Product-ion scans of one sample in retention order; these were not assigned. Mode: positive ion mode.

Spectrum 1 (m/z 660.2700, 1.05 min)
mz_array = np.array([246.135, 378.175, 228.124, 218.136, 247.135, 97.028, 152.056, 115.039, 200.129, 339.162, 112.051, 211.057, 201.127, 528.252])
intensity_array = np.array([100.0, 29.6, 19.8, 18.9, 17.7, 16.6, 12.4, 11.3, 11.1, 10.8, 8.8, 8.7, 8.6, 7.2])

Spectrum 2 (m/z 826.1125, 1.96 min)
mz_array = np.array([622.031, 188.070, 623.027, 205.098, 540.015, 539.304, 159.093, 644.220, 637.856, 824.376, 249.062, 492.417, 660.153, 669.027])
intensity_array = np.array([100.0, 53.6, 18.6, 16.4, 14.3, 5.9, 5.3, 4.8, 4.4, 4.1, 3.8, 3.6, 3.5, 3.5])

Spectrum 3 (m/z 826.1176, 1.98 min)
mz_array = np.array([622.027, 188.069, 205.097, 623.035, 540.002, 152.057, 343.703, 655.165, 747.005, 464.484, 305.099, 146.062, 247.065, 465.006])
intensity_array = np.array([100.0, 32.5, 20.3, 19.1, 4.4, 4.1, 3.6, 3.5, 2.8, 2.7, 2.6, 2.4, 2.4, 2.4])

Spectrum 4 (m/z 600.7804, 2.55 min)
mz_array = np.array([173.093, 541.226, 171.077, 460.257, 188.103, 488.256, 177.103, 120.080, 542.236, 513.231, 284.160, 286.137, 355.163, 189.088])
intensity_array = np.array([100.0, 39.2, 32.4, 15.9, 15.1, 13.6, 13.5, 12.3, 11.3, 10.7, 10.1, 9.7, 8.8, 8.4])

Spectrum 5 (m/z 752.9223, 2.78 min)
mz_array = np.array([215.139, 344.182, 86.096, 653.365, 654.359, 657.319, 453.252, 284.169, 634.336, 588.310, 625.329, 638.352, 540.274, 471.241])
intensity_array = np.array([100.0, 90.6, 47.2, 30.7, 27.7, 27.7, 25.4, 24.1, 23.4, 21.6, 21.6, 19.3, 18.5, 18.3])

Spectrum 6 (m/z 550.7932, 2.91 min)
mz_array = np.array([230.116, 231.123, 129.105, 365.226, 136.072, 337.230, 155.079, 86.096, 338.132, 218.140, 205.095, 523.864, 251.150, 250.156])
intensity_array = np.array([100.0, 28.4, 27.7, 26.3, 25.4, 23.3, 22.7, 20.8, 16.9, 16.7, 15.6, 15.1, 14.4, 14.2])

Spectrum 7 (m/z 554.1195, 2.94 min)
mz_array = np.array([230.114, 86.097, 84.045, 365.222, 157.112, 227.180, 321.710, 435.274, 231.124, 245.093, 115.088, 200.138, 243.141, 141.067])
intensity_array = np.array([100.0, 78.4, 40.2, 26.3, 25.8, 24.1, 21.1, 21.1, 20.8, 20.5, 19.7, 19.1, 18.3, 18.0])

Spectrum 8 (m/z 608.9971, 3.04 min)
mz_array = np.array([303.085, 284.121, 230.120, 546.260, 153.018, 528.268, 573.300, 304.085, 566.972, 604.939, 114.060, 84.081, 365.139, 418.231])
intensity_array = np.array([100.0, 22.3, 21.5, 21.0, 20.4, 18.5, 17.5, 16.1, 16.1, 15.9, 15.6, 14.8, 14.8, 14.2])

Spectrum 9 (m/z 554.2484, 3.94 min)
mz_array = np.array([554.249, 536.246, 518.225, 393.905, 501.220, 500.205, 534.825, 455.973, 480.209, 484.255, 139.054, 231.121, 433.496, 478.532])
intensity_array = np.array([100.0, 14.0, 9.4, 7.9, 7.5, 5.3, 5.2, 4.8, 4.3, 4.2, 4.1, 3.9, 3.9, 3.9])

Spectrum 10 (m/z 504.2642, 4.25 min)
mz_array = np.array([504.260, 486.258, 392.215, 468.247, 496.537, 232.918, 395.047, 332.172, 367.079, 241.131, 120.081, 408.282, 298.109, 448.135])
intensity_array = np.array([100.0, 18.8, 6.8, 6.8, 5.7, 5.3, 5.0, 4.9, 4.9, 4.4, 4.0, 3.9, 3.8, 3.7])

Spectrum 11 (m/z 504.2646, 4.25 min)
mz_array = np.array([504.262, 442.259, 486.261, 349.214, 414.119, 487.254, 388.814, 99.093, 353.181, 157.050, 310.020, 440.256, 319.246, 337.868])
intensity_array = np.array([100.0, 10.5, 10.1, 9.1, 8.9, 8.6, 6.8, 6.0, 5.5, 5.4, 5.2, 5.2, 5.1, 5.1])

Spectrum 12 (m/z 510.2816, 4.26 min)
mz_array = np.array([510.281, 474.258, 456.248, 313.210, 388.985, 232.922, 291.146, 133.973, 109.099, 157.105, 300.899, 389.956, 398.880, 303.100])
intensity_array = np.array([100.0, 16.8, 12.6, 11.5, 11.5, 11.0, 11.0, 10.1, 9.9, 9.9, 9.9, 9.7, 9.7, 9.0])

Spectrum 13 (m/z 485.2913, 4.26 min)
mz_array = np.array([412.286, 413.267, 470.285, 127.132, 402.809, 210.116, 311.342, 466.204, 471.284, 227.099, 157.081, 402.896, 454.533, 465.182])
intensity_array = np.array([100.0, 71.0, 49.2, 28.2, 20.6, 19.8, 17.5, 17.5, 17.5, 17.1, 15.9, 15.9, 15.5, 15.5])

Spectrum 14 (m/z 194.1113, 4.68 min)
mz_array = np.array([135.044, 107.049, 96.939, 167.058, 84.944, 84.057, 136.050, 137.049, 118.922, 84.959, 168.975, 110.991, 150.011, 98.930])
intensity_array = np.array([100.0, 73.3, 10.9, 9.7, 7.9, 7.5, 7.5, 7.3, 7.1, 6.9, 6.9, 6.5, 5.7, 4.8])

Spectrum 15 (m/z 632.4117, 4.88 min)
mz_array = np.array([355.264, 465.252, 356.268, 447.244, 373.275, 431.276, 466.254, 337.251, 448.247, 483.261, 374.275, 245.154, 432.284, 357.269])
intensity_array = np.array([100.0, 32.4, 30.4, 21.3, 16.2, 14.7, 10.0, 5.7, 5.2, 5.0, 4.9, 4.8, 4.1, 3.1])

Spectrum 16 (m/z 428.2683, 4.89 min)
mz_array = np.array([355.263, 356.266, 411.221, 147.116, 373.273, 245.154, 357.268, 337.255, 213.164, 159.118, 393.212, 227.179, 319.241, 145.100])
intensity_array = np.array([100.0, 28.6, 5.5, 4.8, 4.7, 4.4, 4.3, 3.7, 3.4, 3.3, 3.0, 2.8, 2.2, 2.2])

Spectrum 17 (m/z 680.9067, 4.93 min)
mz_array = np.array([355.265, 373.273, 356.266, 465.254, 651.385, 447.242, 357.272, 632.410, 483.260, 624.875, 277.147, 343.702, 374.276, 437.279])
intensity_array = np.array([100.0, 42.7, 23.3, 21.3, 13.4, 10.6, 9.4, 6.6, 6.5, 5.0, 4.7, 4.7, 4.5, 4.4])

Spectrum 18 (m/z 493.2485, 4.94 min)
mz_array = np.array([465.250, 447.242, 431.275, 466.258, 483.265, 429.229, 411.219, 432.282, 420.722, 448.239, 430.230, 449.224, 133.103, 393.207])
intensity_array = np.array([100.0, 70.4, 58.8, 30.2, 28.5, 24.9, 24.1, 15.5, 12.6, 12.2, 11.5, 10.2, 9.2, 8.5])

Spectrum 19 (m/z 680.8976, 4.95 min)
mz_array = np.array([355.262, 373.275, 374.274, 357.265, 465.263, 545.219, 651.884, 647.527, 420.264, 401.256, 447.244, 651.371, 605.900, 356.250])
intensity_array = np.array([100.0, 25.7, 16.0, 10.2, 9.0, 7.2, 6.7, 6.6, 6.1, 5.4, 5.4, 5.4, 5.2, 5.0])

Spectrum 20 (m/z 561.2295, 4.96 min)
mz_array = np.array([515.230, 355.264, 487.246, 456.236, 447.250, 516.227, 466.225, 469.044, 516.255, 497.214, 431.242, 471.070, 559.269, 213.169])
intensity_array = np.array([100.0, 32.1, 25.5, 22.4, 20.8, 19.1, 15.8, 13.9, 13.9, 13.6, 12.7, 12.2, 11.4, 11.1])

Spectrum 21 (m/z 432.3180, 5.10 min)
mz_array = np.array([158.967, 147.119, 257.183, 332.242, 149.061, 121.104, 400.741, 371.809, 196.049, 227.179, 224.121, 252.936, 161.129, 159.118])
intensity_array = np.array([100.0, 93.4, 93.4, 93.4, 85.4, 77.4, 76.0, 74.7, 68.0, 65.4, 64.0, 64.0, 61.4, 60.0])

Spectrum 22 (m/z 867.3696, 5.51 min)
mz_array = np.array([453.169, 454.173, 455.167, 226.955, 110.067, 128.083, 615.776, 158.969, 131.009, 744.797, 683.404, 500.266, 268.917, 84.047])
intensity_array = np.array([100.0, 67.0, 38.9, 17.9, 16.9, 13.1, 12.7, 10.7, 9.7, 9.7, 9.5, 9.3, 8.9, 8.7])

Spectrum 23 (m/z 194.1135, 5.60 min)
mz_array = np.array([135.043, 107.051, 136.074, 136.930, 167.065, 110.955, 122.083, 118.940, 152.081, 168.961, 153.066, 94.902, 119.035, 194.117])
intensity_array = np.array([100.0, 50.5, 9.0, 8.5, 8.3, 7.9, 7.9, 7.7, 7.5, 7.5, 7.3, 6.4, 5.3, 5.3])

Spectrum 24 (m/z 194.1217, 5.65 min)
mz_array = np.array([135.045, 107.048, 162.140, 105.073, 140.024, 134.060, 135.013, 136.050, 150.089, 167.065, 164.942, 118.943, 136.082, 105.046])
intensity_array = np.array([100.0, 31.6, 10.6, 9.3, 8.0, 7.7, 7.6, 7.4, 7.3, 6.4, 5.2, 4.9, 4.9, 4.4])

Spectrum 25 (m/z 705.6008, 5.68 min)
mz_array = np.array([184.072, 185.080, 205.107, 437.194, 602.016, 622.031, 271.028, 599.176, 302.909, 110.072, 631.148, 600.552, 111.071, 259.002])
intensity_array = np.array([100.0, 17.1, 10.7, 10.7, 10.2, 9.3, 9.1, 9.1, 9.0, 8.5, 8.2, 7.5, 6.6, 6.6])

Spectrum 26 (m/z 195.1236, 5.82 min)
mz_array = np.array([135.044, 107.050, 84.959, 122.099, 108.051, 105.041, 148.068, 141.090, 93.062, 77.037, 174.901, 118.952, 130.994, 139.127])
intensity_array = np.array([100.0, 42.9, 11.9, 9.3, 8.5, 8.1, 5.9, 5.6, 5.5, 4.5, 4.5, 4.4, 4.4, 4.2])

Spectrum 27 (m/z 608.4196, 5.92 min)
mz_array = np.array([357.278, 358.283, 449.258, 431.246, 467.268, 450.261, 468.274, 432.250, 359.286, 195.138, 413.240, 135.114, 247.169, 412.273])
intensity_array = np.array([100.0, 28.5, 23.4, 15.8, 14.4, 10.2, 4.9, 4.1, 4.0, 2.9, 2.8, 2.7, 2.6, 2.6])

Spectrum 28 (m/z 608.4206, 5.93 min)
mz_array = np.array([357.279, 358.283, 449.258, 431.246, 467.269, 450.260, 339.267, 432.251, 161.131, 195.140, 247.167, 221.154, 412.275, 149.132])
intensity_array = np.array([100.0, 28.5, 26.8, 21.8, 13.4, 7.8, 6.5, 4.7, 4.0, 3.7, 3.4, 3.4, 3.4, 2.9])

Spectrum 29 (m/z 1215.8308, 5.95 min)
mz_array = np.array([823.540, 824.543, 829.556, 825.547, 437.265, 830.562, 431.259, 826.546, 827.542, 627.386, 432.257, 467.263])
intensity_array = np.array([100.0, 46.8, 12.4, 11.9, 6.8, 5.2, 4.2, 3.2, 1.9, 1.7, 1.5, 1.4])

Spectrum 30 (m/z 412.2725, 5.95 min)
mz_array = np.array([357.279, 358.282, 147.118, 395.227, 243.210, 247.168, 339.271, 275.200, 195.138, 261.185, 359.289, 175.150, 149.133, 249.193])
intensity_array = np.array([100.0, 19.0, 10.0, 7.8, 7.4, 6.9, 6.2, 5.7, 5.0, 4.8, 4.8, 4.4, 4.1, 3.7])

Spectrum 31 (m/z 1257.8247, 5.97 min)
mz_array = np.array([473.241, 475.238, 474.244, 476.242, 865.536, 866.528, 829.552, 867.529, 868.544, 437.259, 851.539, 830.555, 1254.824, 415.279])
intensity_array = np.array([100.0, 38.0, 28.4, 10.9, 10.5, 4.4, 4.1, 3.4, 2.4, 1.9, 1.6, 1.5, 1.2, 1.1])

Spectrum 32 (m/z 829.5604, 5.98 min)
mz_array = np.array([437.264, 437.192, 438.268, 829.550, 415.281, 438.198, 416.287, 758.517, 455.288, 439.262, 435.244, 827.537, 825.574, 610.737])
intensity_array = np.array([100.0, 50.0, 35.1, 23.7, 17.9, 17.5, 9.1, 7.8, 7.6, 5.4, 4.8, 4.8, 4.0, 3.7])

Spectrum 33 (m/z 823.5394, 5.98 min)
mz_array = np.array([823.539, 627.398, 437.262, 627.889, 618.401, 431.253, 467.264, 449.258, 433.301, 437.184, 468.255, 697.463, 716.903, 626.889])
intensity_array = np.array([100.0, 38.8, 33.3, 27.8, 13.6, 12.8, 10.1, 9.1, 8.2, 7.5, 7.4, 6.6, 6.5, 6.4])

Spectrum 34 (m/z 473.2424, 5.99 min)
mz_array = np.array([415.281, 80.948, 395.227, 413.239, 467.267, 433.290, 416.285, 449.261, 437.253, 431.252, 473.241, 431.759, 161.129, 82.945])
intensity_array = np.array([100.0, 52.3, 31.9, 31.9, 26.4, 23.6, 22.2, 20.1, 19.7, 18.1, 15.5, 12.0, 10.4, 9.5])

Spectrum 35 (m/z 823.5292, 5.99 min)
mz_array = np.array([823.537, 449.258, 467.269, 437.265, 468.280, 450.265, 437.204, 415.276, 431.266, 431.248, 438.264, 101.071, 357.280, 247.167])
intensity_array = np.array([100.0, 26.3, 25.1, 24.0, 13.6, 12.6, 10.4, 9.9, 9.5, 8.2, 7.5, 6.8, 6.8, 6.4])

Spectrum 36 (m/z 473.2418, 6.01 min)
mz_array = np.array([80.947, 415.282, 431.254, 437.270, 449.255, 340.165, 467.263, 416.270, 416.292, 269.872, 179.143, 222.103, 357.277, 397.261])
intensity_array = np.array([100.0, 71.5, 61.9, 30.9, 21.6, 15.7, 15.7, 13.6, 13.3, 11.2, 10.9, 10.9, 10.7, 9.6])

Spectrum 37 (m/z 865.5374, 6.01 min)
mz_array = np.array([473.239, 475.241, 476.243, 474.247, 437.268, 86.097, 291.920, 665.147, 642.555, 861.489, 434.297, 621.392, 600.179, 561.272])
intensity_array = np.array([100.0, 48.4, 32.9, 26.6, 26.4, 15.5, 12.0, 10.9, 10.7, 9.9, 9.4, 9.4, 9.2, 8.6])

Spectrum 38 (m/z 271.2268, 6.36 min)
mz_array = np.array([186.222, 81.071, 106.087, 230.137, 187.227, 231.134, 244.996])
intensity_array = np.array([100.0, 65.1, 65.1, 65.1, 57.1, 46.0, 31.8])

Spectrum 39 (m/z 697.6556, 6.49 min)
mz_array = np.array([184.073, 360.323, 361.328, 226.952, 284.287, 431.127, 352.929, 635.052, 184.897, 293.212, 128.954, 243.847, 363.179, 437.272])
intensity_array = np.array([100.0, 44.8, 16.6, 10.6, 9.5, 9.0, 7.0, 6.8, 6.3, 6.3, 6.1, 6.0, 5.8, 5.5])

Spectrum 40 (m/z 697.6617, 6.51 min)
mz_array = np.array([360.324, 184.072, 361.328, 226.954, 158.964, 362.327, 526.325, 238.957, 694.940, 380.836, 426.134, 362.925, 184.982, 333.200])
intensity_array = np.array([100.0, 66.4, 26.1, 23.1, 18.7, 11.2, 10.7, 10.0, 8.1, 7.3, 7.0, 6.6, 6.3, 6.3])

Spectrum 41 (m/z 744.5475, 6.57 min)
mz_array = np.array([184.073, 603.541, 200.952, 404.909, 397.918, 191.147, 147.122, 465.352, 145.048, 605.547, 264.242, 498.773, 599.505, 138.051])
intensity_array = np.array([100.0, 22.4, 15.5, 11.2, 7.4, 7.2, 6.9, 6.5, 6.4, 6.4, 6.3, 6.0, 6.0, 5.9])

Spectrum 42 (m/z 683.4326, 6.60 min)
mz_array = np.array([683.433, 250.846, 345.237, 216.921, 360.037, 309.267, 264.270, 542.484, 605.073, 120.966, 274.136, 680.451, 345.875, 414.902])
intensity_array = np.array([100.0, 17.4, 15.0, 14.6, 11.7, 11.2, 10.2, 10.2, 10.0, 9.7, 9.7, 8.5, 8.3, 7.8])

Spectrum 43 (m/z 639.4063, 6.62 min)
mz_array = np.array([639.405, 252.278, 226.955, 200.950, 572.232, 346.782, 242.847, 107.084, 238.923, 415.107, 283.262, 331.025, 580.886, 302.909])
intensity_array = np.array([100.0, 17.8, 15.5, 14.2, 11.6, 11.4, 10.1, 9.8, 9.8, 9.8, 9.6, 9.3, 9.3, 9.0])

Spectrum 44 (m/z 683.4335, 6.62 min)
mz_array = np.array([683.436, 140.961, 477.582, 669.368, 252.878, 413.181, 367.944, 329.287, 580.567, 377.970, 274.971, 355.064, 371.100, 476.201])
intensity_array = np.array([100.0, 14.9, 12.1, 11.7, 11.2, 11.0, 10.8, 10.4, 10.4, 9.5, 9.3, 8.6, 8.0, 8.0])

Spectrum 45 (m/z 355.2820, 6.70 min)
mz_array = np.array([355.279, 184.074, 95.084, 97.046, 128.954, 135.048, 83.069, 101.040, 285.181, 95.031, 99.028, 187.144, 117.035, 149.061])
intensity_array = np.array([100.0, 31.2, 15.6, 14.7, 11.8, 11.0, 10.1, 9.6, 9.6, 9.4, 9.2, 9.2, 9.0, 9.0])

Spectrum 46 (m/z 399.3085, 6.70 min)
mz_array = np.array([399.310, 128.954, 283.262, 185.883, 138.995, 228.988, 149.129, 368.182, 207.029, 300.262, 231.179, 165.926, 95.084, 381.287])
intensity_array = np.array([100.0, 17.4, 11.4, 9.3, 8.9, 8.4, 8.0, 7.3, 6.8, 6.6, 6.4, 6.0, 5.3, 5.3])

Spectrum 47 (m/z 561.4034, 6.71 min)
mz_array = np.array([561.398, 559.507, 222.872, 213.063, 518.219, 174.957, 459.362, 218.050, 220.933, 337.211, 357.153, 161.018, 559.135, 200.955])
intensity_array = np.array([100.0, 13.5, 12.2, 11.7, 11.7, 11.2, 11.2, 10.4, 10.4, 10.4, 9.9, 9.2, 9.2, 8.6])

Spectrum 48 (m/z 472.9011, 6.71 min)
mz_array = np.array([200.952, 90.978, 184.887, 236.126, 133.039, 313.293, 109.100, 405.290, 404.186, 471.309, 329.195, 403.236, 406.138, 438.689])
intensity_array = np.array([100.0, 21.6, 19.3, 13.7, 13.4, 13.4, 13.1, 12.7, 12.1, 11.4, 10.8, 10.8, 10.5, 10.5])

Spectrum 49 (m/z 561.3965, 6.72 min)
mz_array = np.array([561.397, 185.889, 559.020, 503.391, 320.862, 107.087, 252.881, 184.891, 559.316, 226.951, 237.122, 352.898, 184.074, 347.281])
intensity_array = np.array([100.0, 12.4, 9.4, 9.0, 8.7, 8.3, 8.1, 7.6, 7.6, 7.4, 7.4, 7.4, 7.2, 7.0])

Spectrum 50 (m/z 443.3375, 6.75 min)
mz_array = np.array([443.333, 262.859, 389.140, 250.121, 97.102, 128.952, 338.296, 90.979, 440.276, 377.316, 283.106, 268.073, 382.403, 240.230])
intensity_array = np.array([100.0, 14.6, 13.0, 12.7, 11.1, 10.7, 8.2, 8.0, 7.3, 7.0, 6.8, 6.6, 6.6, 6.4])

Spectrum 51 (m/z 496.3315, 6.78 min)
mz_array = np.array([226.949, 496.330, 158.965, 90.977, 226.876, 227.961, 264.273, 493.430, 153.089, 83.059, 187.142, 219.989, 443.359, 381.868])
intensity_array = np.array([100.0, 79.6, 33.6, 32.2, 13.9, 13.4, 11.5, 10.8, 10.6, 9.9, 9.6, 9.4, 9.4, 8.9])

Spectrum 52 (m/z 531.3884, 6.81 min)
mz_array = np.array([531.388, 90.977, 200.952, 283.256, 226.951, 369.358, 458.864, 497.449, 486.331, 448.904, 238.214, 159.971, 376.191, 479.361])
intensity_array = np.array([100.0, 26.7, 14.6, 13.4, 11.8, 10.9, 9.4, 9.0, 8.7, 8.3, 8.2, 7.1, 6.9, 6.9])

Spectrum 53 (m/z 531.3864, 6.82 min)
mz_array = np.array([531.385, 200.950, 226.952, 283.028, 283.266, 201.963, 529.413, 158.961, 488.171, 262.867, 330.908, 184.881, 514.214, 166.925])
intensity_array = np.array([100.0, 13.4, 10.6, 10.6, 10.4, 9.3, 7.1, 6.8, 6.2, 6.0, 6.0, 5.8, 5.4, 5.2])

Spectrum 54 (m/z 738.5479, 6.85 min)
mz_array = np.array([738.550, 184.074, 164.008, 681.499, 691.510, 556.519, 680.526, 200.953, 185.079, 599.508, 735.481, 226.946, 560.208, 304.855])
intensity_array = np.array([100.0, 38.5, 20.3, 12.8, 11.4, 11.2, 10.8, 9.6, 9.4, 9.4, 8.0, 7.1, 6.9, 6.4])

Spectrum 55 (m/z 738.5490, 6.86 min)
mz_array = np.array([738.553, 184.074, 226.952, 735.516, 558.479, 556.507, 682.475, 180.002, 146.982, 603.529, 264.930, 599.499, 158.961, 675.501])
intensity_array = np.array([100.0, 62.5, 13.4, 13.1, 11.5, 11.0, 10.1, 10.0, 9.3, 7.9, 7.7, 7.0, 6.8, 6.3])

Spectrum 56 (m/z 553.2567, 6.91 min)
mz_array = np.array([553.255, 550.629, 551.632, 419.183, 420.185, 188.075, 91.053, 217.919, 90.978, 320.849, 347.197, 403.191, 406.129, 412.385])
intensity_array = np.array([100.0, 41.7, 28.5, 9.3, 4.6, 3.4, 3.4, 3.4, 3.3, 3.2, 3.2, 3.1, 3.0, 2.8])

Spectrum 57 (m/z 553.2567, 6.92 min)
mz_array = np.array([553.255, 550.629, 551.636, 419.181, 264.270, 226.951, 217.146, 551.364, 299.350, 162.101, 298.349, 132.991, 420.186, 431.352])
intensity_array = np.array([100.0, 41.8, 12.8, 5.6, 4.7, 3.4, 3.2, 3.2, 3.1, 2.7, 2.5, 2.5, 2.5, 2.5])

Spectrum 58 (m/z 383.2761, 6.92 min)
mz_array = np.array([383.280, 83.058, 94.028, 182.901, 243.059, 97.105, 224.914, 161.065, 184.894, 346.161, 222.151, 381.143, 253.140, 179.105])
intensity_array = np.array([100.0, 13.2, 11.6, 10.6, 10.3, 10.1, 9.8, 8.8, 8.8, 8.8, 8.5, 8.3, 7.5, 7.2])

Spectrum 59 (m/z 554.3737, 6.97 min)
mz_array = np.array([554.371, 226.953, 551.632, 184.888, 128.948, 302.238, 169.086, 238.925, 552.350, 213.089, 90.977, 486.753, 134.916, 251.119])
intensity_array = np.array([100.0, 36.9, 31.9, 16.5, 13.1, 12.0, 10.6, 10.1, 9.5, 9.3, 8.4, 8.4, 8.0, 8.0])

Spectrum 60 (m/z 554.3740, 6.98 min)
mz_array = np.array([554.369, 551.632, 158.966, 226.950, 352.802, 284.808, 552.625, 128.953, 551.351, 353.266, 332.988, 279.214, 298.353, 437.246])
intensity_array = np.array([100.0, 59.1, 13.8, 11.9, 11.5, 10.2, 9.8, 8.5, 7.1, 7.0, 5.9, 5.8, 5.8, 5.4])

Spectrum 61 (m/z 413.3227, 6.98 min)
mz_array = np.array([413.322, 371.162, 119.084, 140.957, 347.013, 411.178, 393.299, 351.082, 391.910, 392.192, 392.309])
intensity_array = np.array([100.0, 15.4, 10.8, 9.5, 9.1, 7.8, 6.5, 6.1, 6.1, 4.6, 4.6])

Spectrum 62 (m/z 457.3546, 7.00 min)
mz_array = np.array([457.349, 184.887, 184.977, 455.305, 454.258, 315.151, 145.031, 194.939, 395.244, 414.286, 80.024, 164.934, 158.961, 329.322])
intensity_array = np.array([100.0, 29.8, 16.3, 15.1, 12.3, 11.7, 11.3, 10.3, 9.7, 9.5, 8.9, 8.9, 8.3, 7.3])

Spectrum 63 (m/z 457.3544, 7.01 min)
mz_array = np.array([457.349, 184.889, 183.136, 271.890, 455.268, 156.085, 186.888, 275.182, 172.005, 83.059, 140.961, 455.342, 109.099, 90.977])
intensity_array = np.array([100.0, 19.0, 11.4, 9.6, 9.1, 8.8, 7.1, 7.1, 6.5, 6.2, 6.2, 6.2, 5.9, 5.5])

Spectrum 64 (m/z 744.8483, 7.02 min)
mz_array = np.array([200.952, 184.074, 336.926, 603.530, 404.917, 604.540, 226.949, 357.138, 120.964, 337.933, 371.162, 742.994, 83.063, 605.540])
intensity_array = np.array([100.0, 50.7, 40.2, 20.6, 12.4, 11.4, 9.6, 9.0, 8.3, 6.2, 6.1, 5.9, 4.9, 4.9])

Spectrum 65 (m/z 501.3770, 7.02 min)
mz_array = np.array([501.375, 90.976, 158.966, 226.951, 184.887, 435.235, 252.878, 182.891, 253.875, 185.886, 455.253, 142.089, 240.226, 83.082])
intensity_array = np.array([100.0, 65.4, 49.6, 41.7, 29.8, 22.0, 12.7, 8.8, 7.4, 7.3, 5.4, 4.9, 4.7, 4.5])

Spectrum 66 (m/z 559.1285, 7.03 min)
mz_array = np.array([559.132, 226.952, 216.928, 435.239, 358.158, 200.953, 311.294, 555.884, 284.813, 234.941, 90.976, 557.493, 356.989, 147.000])
intensity_array = np.array([100.0, 34.3, 22.3, 20.0, 17.6, 16.9, 16.7, 15.6, 15.4, 13.9, 11.7, 11.7, 11.3, 10.4])

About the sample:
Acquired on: maXis
Run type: medium control
Strain: Bacteroides dorei CL03T12C01
Method: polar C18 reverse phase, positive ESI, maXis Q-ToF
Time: 72 h anaerobic incubation
Medium: fecal culture medium with bile salts
Extract: methanol
Title: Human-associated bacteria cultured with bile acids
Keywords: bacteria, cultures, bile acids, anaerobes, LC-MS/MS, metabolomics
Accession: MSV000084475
